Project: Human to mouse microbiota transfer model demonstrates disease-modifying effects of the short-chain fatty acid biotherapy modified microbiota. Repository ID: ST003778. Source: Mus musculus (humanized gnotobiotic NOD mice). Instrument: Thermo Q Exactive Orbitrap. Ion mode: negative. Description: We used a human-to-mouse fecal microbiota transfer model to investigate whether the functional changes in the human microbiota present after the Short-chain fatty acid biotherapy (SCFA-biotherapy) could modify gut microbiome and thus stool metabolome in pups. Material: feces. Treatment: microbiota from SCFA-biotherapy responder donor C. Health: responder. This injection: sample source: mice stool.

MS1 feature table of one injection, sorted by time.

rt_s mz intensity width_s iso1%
887 228.051 4.7e5 57 -
887 243.018 4.7e5 29 -
887 312.120 3.9e5 15 -
887 327.114 3.7e5 38 -
887 265.083 3.5e5 21 -
887 261.028 2.1e5 23 -
888 181.014 4.0e5 22 -
888 283.105 2.2e5 10 -
889 88.040 2.3e6 11 -
889 146.029 8.9e5 6 -
889 245.077 6.1e5 17 -
889 280.093 5.5e5 23 -
889 169.031 4.3e5 15 -
889 92.047 3.6e5 15 -
889 172.061 2.4e5 50 -
890 326.109 2.2e6 36 -
890 234.062 2.1e6 22 12
890 271.057 1.9e6 17 15
890 244.046 1.8e6 21 12
890 130.051 1.7e6 46 -
890 273.061 1.3e6 38 -
890 415.183 1.0e6 42 -
890 335.145 5.8e5 18 -
890 270.109 5.7e5 21 -
890 305.106 2.3e5 53 -
890 308.044 2.2e5 9 -
890 361.124 2.1e5 23 -
891 287.077 2.5e6 37 11
891 232.046 2.3e6 17 -
891 315.082 1.9e6 12 10
891 202.003 1.2e6 17 -
891 182.046 8.1e5 22 -
891 329.110 5.5e5 16 -
891 257.125 4.4e5 17 -
891 300.084 4.2e5 15 -
891 330.099 3.3e5 12 -
891 110.025 3.0e5 25 -
891 340.125 2.6e5 26 -
891 319.066 2.1e5 30 -
892 102.056 2.2e6 23 7
892 246.061 1.3e6 27 15
892 186.026 7.3e5 19 -
892 300.049 6.6e5 13 -
892 272.125 5.5e5 19 -
892 129.019 4.1e5 13 -
892 337.062 4.0e5 13 -
892 280.048 2.5e5 29 -
892 354.104 2.4e5 25 -
892 293.033 2.3e5 23 -
892 258.982 2.1e5 25 -
893 150.023 1.4e6 19 -
893 301.053 9.3e5 21 -
893 303.071 8.4e5 22 -
893 147.043 7.4e5 17 -
893 184.001 6.2e5 16 -
893 331.046 4.2e5 11 -
893 209.045 4.1e5 27 -
893 251.056 3.3e5 16 -
893 435.113 3.0e5 8 -
893 153.055 2.7e5 26 -
893 451.156 2.5e5 12 -
893 138.056 2.1e5 27 -
893 461.186 2.1e5 17 -
894 152.059 2.3e6 21 -
894 241.002 5.1e5 11 -
894 453.102 2.6e5 10 -
894 187.061 2.3e5 48 -
894 190.072 2.2e5 21 -
895 88.040 1.7e6 5 -
895 224.067 1.7e6 18 -
895 348.092 1.2e6 33 17
895 146.022 5.4e5 13 -
895 178.043 5.3e5 28 -
895 184.061 4.6e5 23 -
895 297.145 3.6e5 15 -
895 317.087 2.2e5 24 -
895 204.088 2.1e5 30 -
895 416.120 2.9e5 8 -
895 389.167 2.7e5 18 -
895 278.124 2.3e5 38 -
895 445.192 2.3e5 8 -
895 309.083 2.2e5 57 -
896 262.056 6.1e5 30 -
896 384.096 3.9e5 17 -
896 310.056 3.4e5 10 -
897 308.099 6.1e5 27 -
897 236.023 3.0e5 18 -
898 355.150 5.0e5 13 27
898 248.023 3.2e5 16 -
898 240.025 2.4e5 8 -
899 131.035 2.3e6 41 -
899 290.087 9.5e5 26 -
899 329.135 2.9e5 9 -
899 488.161 2.5e5 34 -
899 430.194 2.1e5 26 -
901 227.039 5.4e5 23 -
901 290.045 4.7e5 19 -
901 306.119 3.6e5 24 -
901 464.214 3.2e5 15 -
901 320.098 2.8e5 24 -
901 266.089 2.4e5 11 -
901 296.161 2.2e5 16 -
902 359.062 1.8e6 21 17
902 229.035 6.7e5 28 -
902 188.104 4.3e5 16 -
902 173.093 4.2e5 15 -
902 167.044 3.8e5 15 -
902 127.051 3.3e5 14 -
902 430.230 2.9e5 23 -
902 263.038 2.3e5 45 -
903 196.061 7.4e5 19 -
903 94.030 2.8e5 18 -
903 95.014 2.2e5 24 -
904 143.035 1.9e6 50 8
904 152.072 9.7e5 14 -
904 142.051 8.4e5 29 -
904 325.125 8.3e5 10 -
904 153.017 6.0e5 25 -
904 293.123 3.3e5 13 -
904 114.028 2.5e5 19 -
905 124.040 2.1e6 24 -
905 149.045 7.9e5 48 -
905 381.101 4.9e5 14 -
905 274.056 4.6e5 27 -
905 141.004 4.1e5 23 -
905 162.049 3.6e5 21 -
905 277.104 2.5e5 18 -
906 343.994 4.6e5 39 -
906 366.106 3.9e5 22 -
906 378.103 2.8e5 26 -
906 119.035 2.5e6 48 6
906 160.061 1.0e6 38 -
906 245.028 2.7e5 25 -
906 317.147 2.3e5 19 -
907 359.119 2.1e6 13 17
907 531.277 3.0e5 14 -
907 423.119 2.9e5 14 -
907 217.003 2.2e5 7 -
908 260.125 1.3e6 13 -
908 207.051 6.6e5 36 -
908 284.044 3.6e5 26 -
908 125.024 3.4e5 96 -
908 236.077 3.3e5 18 -
908 382.136 3.2e5 49 -
908 183.029 2.7e5 16 -
908 371.156 2.6e5 42 -
908 291.120 2.5e5 45 -
908 297.083 2.4e5 4 -
908 321.080 2.3e5 18 -
909 340.112 9.7e5 14 -
909 245.066 7.5e5 28 -
909 142.996 2.4e5 27 -
909 498.193 2.1e5 9 -
910 241.094 2.8e5 18 -
910 176.056 2.4e5 35 -
911 332.146 8.6e5 34 -
911 373.160 5.7e5 16 37
911 451.167 4.5e5 11 -
911 327.088 4.5e5 25 -
911 132.039 3.4e5 5 -
911 474.145 2.5e5 25 -
911 192.990 2.4e5 23 -
911 401.156 2.3e5 16 -
911 169.050 2.2e5 25 -
912 357.142 5.5e5 17 -
912 218.030 2.2e5 16 -
913 211.001 1.9e6 20 -
913 312.094 6.5e5 16 25
913 310.068 5.5e5 16 -
913 239.067 5.1e5 22 -
913 247.093 4.6e5 24 -
913 114.020 4.5e5 26 -
913 334.075 4.2e5 20 -
913 185.045 3.5e5 26 -
913 515.172 2.5e5 15 -
913 355.125 2.5e5 24 -
913 365.099 2.2e5 15 -
914 253.119 2.5e6 16 14
914 258.061 5.2e5 24 -
914 321.116 4.4e5 15 -
914 306.138 3.1e5 19 -
915 154.012 2.3e6 16 6
915 229.046 7.5e5 19 -
915 187.988 4.2e5 16 -
915 287.050 2.5e5 12 -
916 265.057 6.3e5 19 -
916 171.006 5.5e5 12 -
916 282.089 2.9e5 18 -
916 216.012 2.3e5 15 -
916 304.103 1.7e6 55 -
916 115.003 1.2e6 22 -
916 283.097 8.5e5 25 27
916 251.023 7.9e5 27 -
916 289.140 6.5e5 29 -
916 213.040 5.7e5 105 -
916 189.040 4.7e5 30 -
916 401.119 4.7e5 24 -
916 132.020 3.5e5 16 -
916 172.010 3.1e5 14 -
916 268.049 2.8e5 18 -
916 253.002 2.6e5 17 -
917 159.030 1.5e6 24 -
917 275.077 4.3e5 21 -
917 169.986 3.9e5 15 -
917 443.144 3.6e5 15 -
917 174.023 3.2e5 19 -
917 132.022 3.0e5 10 -
917 336.039 2.5e5 35 -
918 334.033 8.4e5 15 -
918 266.078 6.0e5 17 -
918 318.082 3.1e5 26 -
918 539.235 2.5e5 21 -
918 384.188 2.2e5 16 -
919 305.135 2.3e6 20 -
919 151.040 3.0e5 40 -
919 361.161 2.3e5 22 -
919 551.257 2.2e5 25 -
920 217.083 1.1e6 33 -
920 117.075 7.6e5 15 -
921 198.041 5.6e5 23 -
921 115.040 4.7e5 31 -
921 286.093 4.2e5 28 -
921 190.051 2.9e5 34 -
921 231.062 2.6e5 35 -
921 127.040 2.2e5 28 -
921 232.082 2.2e5 16 -
922 323.028 1.1e6 14 15
922 329.111 5.1e5 16 -
922 157.014 4.3e5 20 -
922 408.096 3.0e5 14 -
923 224.023 1.5e6 16 -
923 336.093 1.2e6 28 -
923 230.030 9.9e5 15 -
923 424.150 9.0e5 12 -
923 265.076 5.9e5 17 -
923 202.035 5.1e5 16 -
923 480.182 2.5e5 35 -
923 432.200 2.1e5 30 -
924 137.054 7.4e5 15 -
924 217.029 5.2e5 14 -
924 247.046 4.4e5 26 -
924 123.991 4.4e5 11 -
924 200.068 4.0e5 12 -
924 242.114 2.7e5 15 -
924 289.093 2.3e5 15 -
925 371.218 6.3e5 353 -
925 203.067 4.2e5 32 -
925 486.090 3.7e5 14 -
925 271.004 3.0e5 14 -
925 340.125 2.2e5 21 -
926 164.000 5.8e5 19 -
926 507.149 5.8e5 14 -
926 123.997 4.1e5 8 -
926 124.015 3.6e5 15 -
926 347.003 3.0e5 15 -
927 246.044 2.0e6 21 -
927 304.070 1.9e6 15 -
927 243.051 1.6e6 19 -
927 182.046 1.2e6 17 -
927 259.046 6.8e5 22 -
927 576.343 6.4e5 18 49
927 337.094 4.7e5 21 -
927 197.975 3.5e5 17 -
927 413.131 3.2e5 15 -
927 351.039 3.1e5 21 -
927 87.008 2.8e5 15 -
927 436.112 2.7e5 12 -
927 167.997 2.6e5 16 -
927 369.130 2.5e5 16 -
927 187.025 2.3e5 32 -
927 244.046 1.6e6 18 11
927 90.971 1.5e6 21 -
927 274.104 1.3e6 26 11
927 122.025 4.1e5 22 -
927 319.097 3.7e5 15 -
927 225.099 2.7e5 15 -
927 138.056 2.4e5 18 -
927 361.045 2.4e5 12 -
927 317.054 2.2e5 12 -
927 315.071 2.2e5 27 -
928 259.082 1.3e6 25 -
928 249.022 5.7e5 15 -
928 199.025 5.5e5 47 -
928 301.079 4.5e5 42 -
928 330.143 4.1e5 15 -
928 125.006 3.7e5 13 -
928 207.990 3.2e5 20 -
928 494.284 2.9e5 56 -
928 335.104 2.9e5 19 -
928 270.006 2.4e5 17 -
928 223.963 2.1e5 16 -
928 225.041 2.1e5 35 -
929 258.038 1.3e6 16 -
929 146.082 9.9e5 14 -
929 166.014 9.7e5 17 -
929 402.103 9.5e5 19 -
929 394.112 7.9e5 13 -
929 339.063 6.9e5 12 19
929 420.134 4.7e5 21 -
929 429.198 2.2e5 16 -
929 429.103 2.2e5 8 -
929 305.073 2.2e5 12 -
930 236.030 1.1e6 15 -
930 466.123 9.5e5 17 18
930 206.997 4.3e5 20 -
930 399.046 3.1e5 15 -
930 385.044 2.9e5 20 -
931 203.104 7.0e5 15 -
931 293.045 3.1e5 16 -
931 445.193 2.2e5 25 -
931 384.095 2.1e5 19 -
932 272.077 6.9e5 27 -
932 356.098 5.4e5 18 -
932 556.164 4.6e5 13 -
932 357.104 3.8e5 19 -
932 123.998 3.8e5 10 -
932 214.027 2.8e5 14 -
932 103.040 2.7e5 20 -
933 419.130 2.4e6 21 -
933 557.190 7.0e5 16 33
933 124.004 6.8e5 9 -
933 275.125 6.6e5 16 -
933 252.004 3.9e5 13 -
933 459.139 3.1e5 12 -
933 125.006 2.9e5 4 -
933 802.509 2.8e5 18 -
933 278.124 2.1e5 16 -
933 403.106 2.1e5 16 -
934 281.125 8.7e5 14 -
934 124.022 2.4e5 4 -
935 366.050 8.2e5 25 -
935 264.051 3.6e5 21 -
935 210.008 2.5e5 16 -
935 434.214 2.1e5 22 -
936 493.281 7.4e5 76 -
936 450.199 3.7e5 16 -
936 260.088 3.5e5 48 -
937 182.013 2.4e6 16 -
937 335.146 2.3e6 21 -
937 253.056 3.6e5 80 -
937 338.088 3.3e5 15 -
937 178.072 2.9e5 48 -
938 273.145 8.5e5 22 15
938 99.009 3.1e5 22 -
938 449.119 2.1e5 16 -
938 257.125 2.1e6 15 13
939 195.041 1.5e6 17 10
939 270.121 5.0e5 22 -
940 129.019 7.7e5 27 -
940 329.147 4.2e5 15 -
941 167.035 1.1e6 17 10
941 470.148 3.6e5 31 -
941 148.061 3.2e5 16 -
942 212.028 7.7e5 18 -
942 210.052 4.7e5 16 -
942 336.149 3.6e5 22 -
942 260.040 3.0e5 15 -
942 284.089 2.4e5 14 -
942 260.024 2.4e5 23 -
943 346.056 9.6e5 16 13
943 443.178 9.5e5 37 -
943 432.174 8.9e5 35 -
943 343.082 4.9e5 27 -
945 406.118 3.2e5 20 -
946 204.981 4.4e5 74 -
946 222.077 3.7e5 16 -
946 294.083 3.0e5 53 -
946 408.200 2.4e5 21 -
946 220.082 2.3e5 68 -
947 358.161 9.5e5 22 17
947 251.056 4.8e5 18 -
947 495.169 4.5e5 30 -
947 233.078 3.9e5 28 -
947 473.150 3.0e5 41 -
948 405.115 1.5e6 22 -
948 210.992 1.1e6 17 -
948 305.088 1.1e6 18 14
948 96.970 5.9e5 37 -
948 322.114 4.1e5 19 -
948 134.047 3.5e5 22 -
948 280.068 3.1e5 15 -
948 333.059 3.0e5 14 -
948 301.104 3.0e5 30 -
948 444.180 2.8e5 39 -
948 321.131 2.7e5 30 -
948 163.040 2.3e5 19 -
949 468.150 9.2e5 29 23
949 232.046 5.9e5 17 -
949 154.051 5.3e5 21 -
949 168.030 2.3e5 18 -
949 215.056 2.2e5 19 -
951 296.089 8.6e5 26 16
951 639.108 4.0e5 18 33
951 365.099 3.4e5 16 26
951 369.166 3.3e5 15 -
951 286.066 2.7e5 11 -
952 196.070 5.8e5 14 -
952 460.204 4.2e5 16 -
953 315.131 2.2e6 19 -
953 212.044 4.3e5 13 -
